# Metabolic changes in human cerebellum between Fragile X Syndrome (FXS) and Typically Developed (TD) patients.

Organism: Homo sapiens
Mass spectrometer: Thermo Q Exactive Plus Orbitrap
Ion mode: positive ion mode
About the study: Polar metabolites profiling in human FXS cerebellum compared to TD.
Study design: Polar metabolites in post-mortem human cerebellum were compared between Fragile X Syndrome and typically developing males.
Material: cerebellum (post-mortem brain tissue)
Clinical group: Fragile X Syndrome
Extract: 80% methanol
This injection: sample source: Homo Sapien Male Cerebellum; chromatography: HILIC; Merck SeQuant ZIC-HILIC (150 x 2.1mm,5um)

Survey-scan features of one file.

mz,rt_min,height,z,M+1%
74.097,13.00,6.8e6,-,-
118.086,13.00,3.2e5,-,-
74.097,13.05,7.2e6,-,-
95.061,13.05,2.8e5,-,-
90.092,13.08,4.4e5,-,-
88.076,13.10,5.1e6,-,-
123.040,13.15,3.3e5,-,-
90.092,13.20,5.0e5,-,-
133.076,13.20,2.9e5,-,-
95.061,13.20,2.6e5,-,-
122.081,13.27,1.9e6,-,-
88.076,13.34,5.2e6,1,5
95.061,13.34,2.9e5,-,-
74.097,13.41,6.7e6,-,-
111.092,13.41,3.8e5,-,-
90.092,13.46,4.7e5,-,-
123.040,13.54,3.4e5,-,-
74.097,13.58,7.3e6,-,-
88.076,13.61,5.0e6,-,-
156.991,13.61,2.0e6,-,-
118.086,13.70,3.4e5,-,-
118.086,13.78,3.0e5,-,-
122.081,13.80,1.8e6,-,-
123.040,13.87,3.8e5,-,-
128.954,13.87,2.7e5,-,-
136.022,13.87,2.4e5,-,-
146.081,13.87,2.1e5,-,-
113.108,13.92,1.7e6,-,-
111.092,13.95,3.7e5,-,-
123.040,14.00,3.3e5,-,-
95.061,14.02,3.0e5,-,-
128.954,14.02,2.6e5,-,-
88.076,14.07,5.4e6,-,-
90.092,14.12,4.8e5,-,-
123.041,14.14,3.6e5,-,-
88.076,14.19,5.4e6,-,-
113.108,14.19,1.8e6,-,-
123.055,14.19,3.7e5,-,-
74.097,14.21,7.5e6,1,0
90.092,14.24,5.1e5,-,-
111.092,14.24,4.3e5,-,-
133.076,14.24,2.8e5,-,-
89.079,14.26,2.7e5,-,-
122.081,14.33,1.7e6,-,-
90.092,14.33,5.0e5,-,-
123.040,14.38,3.3e5,-,-
90.092,14.43,5.2e5,-,-
118.086,14.43,3.3e5,1,9
128.954,14.43,2.9e5,-,-
122.081,14.62,1.7e6,-,-
74.097,14.65,7.5e6,-,-
156.991,14.65,1.9e6,-,-
130.159,14.65,7.0e5,-,-
90.092,14.65,5.2e5,-,-
88.076,14.67,5.5e6,1,5
83.061,14.67,2.7e5,-,-
123.055,14.70,3.6e5,-,-
95.061,14.72,3.0e5,-,-
74.097,14.79,6.7e6,-,-
88.076,14.82,5.6e6,-,-
122.081,14.84,1.7e6,-,-
90.092,14.87,5.1e5,-,-
118.086,14.87,3.6e5,-,-
74.097,14.89,6.8e6,-,-
123.055,14.89,3.5e5,-,-
156.991,14.91,1.8e6,-,-
133.076,14.96,3.0e5,-,-
88.076,15.04,5.4e6,-,-
90.092,15.08,4.7e5,-,-
118.086,15.11,3.1e5,-,-
74.097,15.18,7.2e6,-,-
156.991,15.18,1.8e6,-,-
122.081,15.18,1.7e6,-,-
123.041,15.18,3.6e5,-,-
90.092,15.21,5.2e5,-,-
133.076,15.21,2.9e5,-,-
122.081,15.33,1.8e6,-,-
118.086,15.40,3.5e5,-,-
88.076,15.42,5.2e6,-,-
74.097,15.47,7.3e6,-,-
122.081,15.47,1.7e6,-,-
95.061,15.47,2.8e5,-,-
83.061,15.57,2.5e5,-,-
88.076,15.62,5.4e6,1,5
122.081,15.62,1.7e6,-,-
128.954,15.62,3.0e5,-,-
146.081,15.64,2.2e5,-,-
95.061,15.69,2.8e5,-,-
83.061,15.76,2.5e5,-,-
74.097,15.81,7.3e6,-,-
90.092,15.81,5.5e5,-,-
123.041,15.83,3.3e5,-,-
128.954,15.83,3.1e5,-,-
133.076,15.93,3.0e5,-,-
74.097,15.96,7.0e6,-,-
118.086,15.96,3.2e5,-,-
122.081,16.08,1.6e6,-,-
90.092,16.08,5.3e5,-,-
83.061,16.08,2.4e5,-,-
130.159,16.20,6.5e5,-,-
111.092,16.25,4.8e5,-,-
133.076,16.27,3.0e5,-,-
74.097,16.29,7.3e6,1,0
95.061,16.29,3.1e5,-,-
88.076,16.32,5.5e6,-,-
